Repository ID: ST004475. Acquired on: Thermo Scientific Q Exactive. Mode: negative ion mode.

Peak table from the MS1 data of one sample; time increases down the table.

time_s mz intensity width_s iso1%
502 96.991 6.0e4 4 -
502 83.050 3.9e4 5 -
502 184.919 3.6e4 20 -
503 270.003 1.2e5 48 -
503 97.960 5.2e4 7 -
503 178.815 4.3e4 40 -
503 120.987 3.2e4 82 -
504 200.945 2.5e5 8 -
504 178.963 1.6e5 7 -
504 136.862 9.4e4 48 -
504 118.942 8.3e4 8 -
504 98.964 6.1e4 5 -
504 240.938 3.8e4 7 -
504 98.956 3.4e5 7 -
504 260.873 6.9e4 5 -
504 194.928 5.0e4 5 -
504 322.941 3.5e4 8 -
504 159.887 3.3e4 42 -
505 180.924 2.0e5 32 -
505 179.038 1.9e5 5 -
505 123.946 9.6e4 3 -
505 216.909 9.5e4 5 -
505 125.945 7.1e4 8 -
505 238.891 5.9e4 5 -
505 83.049 5.0e4 39 -
505 276.931 4.0e4 11 -
505 80.917 3.0e4 88 -
505 136.863 2.8e5 51 -
505 226.801 1.3e5 55 -
505 282.948 1.0e5 9 -
505 156.999 5.9e4 4 -
506 96.930 7.2e4 5 -
506 83.001 4.5e4 9 -
506 156.912 3.8e4 38 -
507 182.922 7.6e4 29 -
507 189.052 3.6e4 7 -
507 249.841 3.1e4 33 -
507 148.950 3.3e4 44 -
508 238.877 6.9e4 49 -
508 232.975 3.0e4 67 -
508 103.957 2.8e5 58 -
508 78.959 1.9e5 16 -
508 105.955 1.4e5 33 -
508 92.025 5.1e4 55 -
509 110.985 2.3e5 11 -
510 271.998 4.7e4 53 -
511 179.919 3.7e4 25 -
511 613.140 3.0e4 10 -
512 154.062 2.7e5 72 -
513 122.033 1.8e5 8 -
513 83.050 3.3e4 16 -
513 123.947 8.7e4 5 -
513 125.946 6.5e4 10 -
514 156.999 6.1e4 16 -
514 121.072 2.9e4 34 -
514 202.029 4.3e4 55 -
515 140.963 3.5e5 4 -
515 151.026 4.9e4 50 -
515 766.108 4.1e4 7 -
516 120.987 3.0e4 43 -
516 383.052 1.6e5 7 -
516 440.132 3.8e4 5 -
516 124.984 3.3e4 110 -
517 141.071 3.3e5 4 -
517 219.562 8.5e4 5 -
517 628.056 5.4e4 5 -
517 393.541 3.2e4 7 -
518 606.074 3.4e5 7 19
518 174.016 5.0e4 9 -
519 171.006 3.0e5 9 -
519 302.534 1.0e5 7 -
519 122.033 1.8e5 8 -
520 141.070 3.1e5 5 -
520 105.955 1.1e5 25 -
521 175.025 5.0e4 10 -
522 333.059 3.5e5 7 9
524 140.963 3.2e5 7 -
524 218.006 1.4e5 55 -
524 540.053 1.5e5 9 15
524 744.105 4.8e4 9 -
524 217.072 4.7e4 17 -
524 684.084 3.3e4 10 -
525 141.071 2.9e5 6 -
525 203.056 6.6e4 49 -
525 220.996 5.0e4 51 -
526 123.947 4.6e4 20 -
526 229.012 4.1e4 10 -
526 125.945 3.5e4 20 -
527 141.070 3.1e5 6 -
530 100.926 8.3e4 23 -
530 141.071 3.2e5 4 5
530 337.001 3.1e4 15 -
531 161.936 5.8e4 16 -
531 323.029 5.5e4 10 -
532 299.006 9.2e4 52 -
532 182.922 4.5e4 10 -
532 123.858 4.1e4 14 -
532 613.140 6.7e4 6 -
532 156.945 4.1e4 15 -
532 219.007 3.2e4 26 -
533 159.939 2.3e5 15 -
533 118.927 4.3e4 20 -
533 122.033 1.9e5 7 -
533 142.925 3.7e4 18 -
535 187.905 7.4e4 21 -
535 97.931 4.2e4 21 -
535 144.916 6.9e4 19 -
535 256.996 4.5e4 55 -
535 141.921 2.9e4 21 -
536 174.992 2.9e5 59 -
536 83.001 4.3e4 9 -
536 181.014 3.0e4 23 -
536 587.030 9.5e4 7 18
538 132.982 6.2e4 50 -
540 165.019 2.1e5 14 10
542 205.072 1.4e5 9 -
543 175.061 1.2e5 65 -
543 280.957 3.8e4 33 -
544 161.046 2.5e5 15 6
544 173.045 1.2e5 185 -
545 98.972 2.0e5 12 -
545 156.997 4.3e4 16 -
546 131.035 2.4e5 11 7
546 129.019 2.4e5 24 7
546 189.040 6.8e4 29 -
546 198.954 5.6e4 35 -
546 304.061 5.5e4 6 -
546 297.107 4.5e4 7 -
546 96.976 1.7e5 21 -
546 191.056 8.4e4 18 -
546 145.014 2.9e4 34 -
547 123.027 9.1e4 25 -
549 177.040 7.0e4 26 -
551 175.025 9.3e4 18 -
552 141.071 2.0e5 8 -
552 140.962 1.1e5 4 -
552 448.004 6.8e4 11 -
553 162.893 6.3e4 14 -
553 159.894 4.1e4 15 -
553 188.957 3.8e4 6 -
553 76.970 3.6e4 21 -
553 164.895 2.9e4 16 -
553 179.038 2.3e5 44 7
553 169.985 4.7e4 7 -
553 160.893 4.4e4 14 -
554 156.895 3.9e4 13 -
554 136.863 3.2e4 11 -
555 148.906 9.4e4 18 -
555 168.043 3.0e4 17 -
556 240.871 3.4e4 14 -
557 140.963 2.1e5 13 -
557 505.979 1.4e5 6 -
557 252.988 4.2e4 6 -
557 83.049 3.5e4 11 -
557 118.927 3.2e4 17 -
557 527.960 2.9e4 4 -
558 179.038 2.3e5 65 -
559 95.980 3.9e4 40 -
559 164.021 3.2e4 14 -
561 159.939 2.8e5 10 -
561 96.939 7.9e4 3 -
561 338.067 7.2e4 5 -
561 156.999 6.9e4 42 -
561 282.958 5.3e4 4 -
561 97.000 5.1e4 3 -
561 206.968 2.9e4 5 -
562 161.936 7.4e4 8 -
562 260.976 7.3e4 5 -
562 83.001 4.1e4 21 -
562 181.947 3.0e4 3 -
562 114.934 1.5e5 8 -
562 161.914 1.2e5 5 -
562 195.906 9.8e4 5 -
562 171.911 8.7e4 7 -
562 118.927 8.1e4 10 -
562 205.035 7.7e4 6 -
562 298.932 7.1e4 4 -
562 156.945 5.8e4 8 -
562 192.911 3.0e4 4 -
563 294.993 2.5e5 3 -
563 140.964 1.9e5 5 -
563 136.892 1.7e5 10 -
563 216.854 1.3e5 3 -
563 115.921 1.2e5 8 -
563 336.887 9.5e4 5 -
563 217.016 8.8e4 5 -
563 337.040 7.3e4 4 -
563 236.953 6.3e4 6 -
563 293.997 4.8e4 2 -
563 142.925 4.6e4 10 -
563 161.009 4.1e4 9 -
563 120.987 3.3e4 19 -
563 496.108 3.2e4 8 -
563 117.929 3.3e5 9 8
563 410.563 1.1e5 5 29
563 173.009 7.8e4 9 -
563 274.872 6.7e4 4 -
563 174.934 6.3e4 11 -
563 210.992 5.6e4 6 -
563 135.895 5.5e4 10 -
563 132.924 3.3e4 11 -
564 196.976 2.7e5 7 -
564 187.996 1.2e5 11 -
564 191.104 5.7e4 12 -
564 152.986 5.3e4 7 -
564 226.830 5.2e4 7 -
564 523.998 3.9e4 9 -
564 378.886 3.1e4 10 -
565 284.911 3.5e5 5 9
565 141.071 1.9e5 7 -
565 196.886 1.1e5 2 -
565 264.942 5.8e4 3 -
565 282.953 5.2e4 5 -
565 269.910 4.3e4 4 -
565 116.969 3.5e4 9 -
565 305.069 3.1e4 7 -
565 287.921 2.9e4 3 -
565 296.820 2.3e5 4 26
565 176.926 8.7e4 4 -
565 138.971 5.3e4 9 -
565 289.033 4.0e4 8 -
565 163.025 3.4e4 13 -
566 78.936 3.3e5 3 -
566 198.893 1.9e5 10 -
566 138.980 9.9e4 12 -
566 194.858 7.8e4 3 -
566 269.212 5.1e4 11 -
566 176.890 3.1e4 6 -
566 106.041 1.4e5 90 -
566 195.033 1.1e5 3 -
566 259.022 9.1e4 9 -
566 186.965 7.5e4 15 -
566 380.939 4.4e4 8 -
566 280.910 4.3e4 48 -
566 176.860 4.0e4 3 -
566 180.900 3.4e4 9 -
566 209.030 3.4e4 12 -
566 89.991 3.4e4 14 -
566 264.952 3.3e4 5 -
566 500.971 3.0e4 6 -
567 78.937 2.4e5 4 -
567 282.962 1.3e5 10 -
567 174.988 8.1e4 15 -
567 301.217 3.0e4 14 -
567 262.032 2.9e4 5 -
567 179.884 5.6e4 10 -
567 630.818 4.4e4 6 -
567 219.012 4.3e4 15 -
568 510.859 1.4e5 22 -
568 294.872 8.2e4 9 -
568 403.998 3.7e4 5 -
568 742.883 3.7e4 9 -
568 362.051 3.4e4 6 -
568 194.927 3.1e4 8 -
569 194.860 1.3e5 11 -
569 586.854 1.0e5 11 -
569 176.860 7.4e4 6 -
569 116.983 5.6e4 16 -
569 706.812 4.0e4 5 -
569 79.963 5.5e4 16 -
569 122.966 3.5e4 18 -
569 684.830 3.3e4 11 -
570 425.081 1.1e5 9 -
570 132.946 4.2e4 15 -
570 220.943 4.0e4 18 -
570 97.974 1.7e5 18 -
570 398.886 1.3e5 13 -
570 334.880 1.0e5 30 -
570 232.902 4.9e4 21 -
571 80.963 3.1e5 8 -
571 198.918 3.0e5 23 -
571 610.799 6.5e4 11 -
571 644.907 5.4e4 20 -
571 414.846 5.0e4 12 -
571 397.890 3.8e4 13 -
571 84.009 3.7e4 40 -
571 312.172 3.0e4 4 -
572 488.877 2.5e5 13 -
572 140.977 1.8e5 23 -
572 296.982 1.3e5 24 -
572 294.927 1.1e5 13 -
572 148.906 1.0e5 6 -
572 496.863 7.8e4 13 -
572 184.001 6.4e4 13 -
572 97.959 3.4e4 18 -
572 236.903 5.7e4 48 -
572 139.980 5.7e4 15 -
572 278.950 3.6e4 10 -
572 330.879 3.3e4 4 -
572 121.072 3.1e4 38 -
573 198.983 5.6e4 23 -
573 512.822 9.3e4 13 -
573 608.836 7.8e4 20 -
573 202.932 7.3e4 21 -
573 176.861 7.0e4 7 -
573 289.115 4.7e4 8 -
573 300.909 4.4e4 9 -
574 156.998 8.2e4 13 -
574 136.863 3.9e4 6 -
574 140.963 1.2e5 6 -
575 98.964 3.0e4 16 -
576 195.035 9.9e4 3 -
577 148.906 8.1e4 16 -
577 134.018 3.1e4 25 -
577 546.930 3.1e4 4 -
578 744.083 2.0e5 5 25
578 99.006 7.9e4 2 -
578 409.145 3.4e4 21 -
579 387.551 7.1e4 5 -
579 194.928 4.2e4 9 -
579 136.863 3.5e4 8 -
579 78.936 2.7e5 4 -
579 141.070 1.6e5 4 -
579 98.956 1.3e5 24 -
579 604.069 3.5e4 6 -
580 147.030 2.5e5 11 -
580 175.946 4.3e4 22 -
580 402.995 3.2e5 5 10
580 105.955 4.8e4 8 -
580 601.008 3.6e4 5 -
580 96.908 3.1e4 9 -
581 113.025 1.4e5 10 -
581 175.025 8.0e4 7 -
581 115.004 6.9e4 61 -
581 323.028 4.1e4 4 -
581 356.999 3.5e4 8 -
581 300.001 3.4e4 4 -
583 259.022 2.0e5 8 -
583 265.042 9.4e4 8 -
583 262.032 5.3e4 7 -
584 177.011 3.0e4 13 -
585 156.998 7.2e4 8 -
585 458.853 3.8e4 28 -
586 603.965 2.0e5 10 -
586 263.475 7.3e4 10 -
586 165.040 4.1e4 14 -
586 587.979 3.8e4 9 -
586 701.942 3.7e4 9 -
586 527.970 1.4e5 10 -
586 625.947 7.7e4 10 -
586 293.486 5.9e4 10 -
586 195.034 5.9e4 14 -
586 352.890 3.5e4 25 -
586 506.352 2.9e4 9 -
587 78.981 2.4e5 8 -
587 254.959 9.1e4 42 -
588 252.491 2.0e5 10 -
588 312.464 4.2e4 8 -
589 141.071 1.8e5 13 -
589 156.998 8.2e4 7 -
589 105.955 4.9e4 10 -
589 723.924 3.2e4 11 -
590 78.937 2.0e5 5 -
590 273.002 1.2e5 8 -
590 83.001 4.1e4 4 -
590 370.979 3.1e4 7 -
590 459.327 3.4e4 14 -
591 78.982 1.5e5 5 -
591 402.011 6.4e4 9 -
591 194.860 3.9e4 12 -
592 181.135 4.0e4 187 -
593 96.939 2.1e5 2 -
593 135.051 3.1e4 37 -
595 140.963 1.9e5 4 -
595 336.887 8.6e4 53 -
596 78.982 1.3e5 8 -
596 434.864 5.9e4 19 -
596 105.955 4.7e4 6 -
597 164.021 4.8e4 29 -
597 140.963 1.8e5 5 -
597 156.998 8.1e4 6 -
598 532.841 5.2e4 35 -
600 254.913 2.0e5 54 -
601 141.070 1.9e5 7 -
601 337.040 3.2e4 24 -
602 136.863 3.2e4 8 -
603 156.998 9.1e4 5 -
603 140.963 2.0e5 3 -
603 294.993 7.9e4 27 -
604 96.938 7.8e4 4 -
606 475.989 6.1e4 16 -
606 105.955 4.3e4 10 -
606 83.049 4.0e4 17 -
606 83.001 3.9e4 7 -
606 190.936 3.2e4 10 -
607 442.017 5.3e4 14 -
607 281.039 3.3e4 15 -
609 189.040 3.3e4 67 -
609 378.013 9.9e4 19 -
609 399.994 5.0e4 26 -
609 324.083 4.4e4 24 -
609 136.863 3.0e4 7 -
610 111.009 2.9e5 63 -
610 97.000 2.2e5 2 -
610 259.022 3.9e4 9 -
611 122.985 1.2e5 24 -
611 195.906 3.2e4 29 -
611 136.863 3.1e4 2 -
612 95.976 3.4e4 45 -
612 97.000 3.3e5 8 -
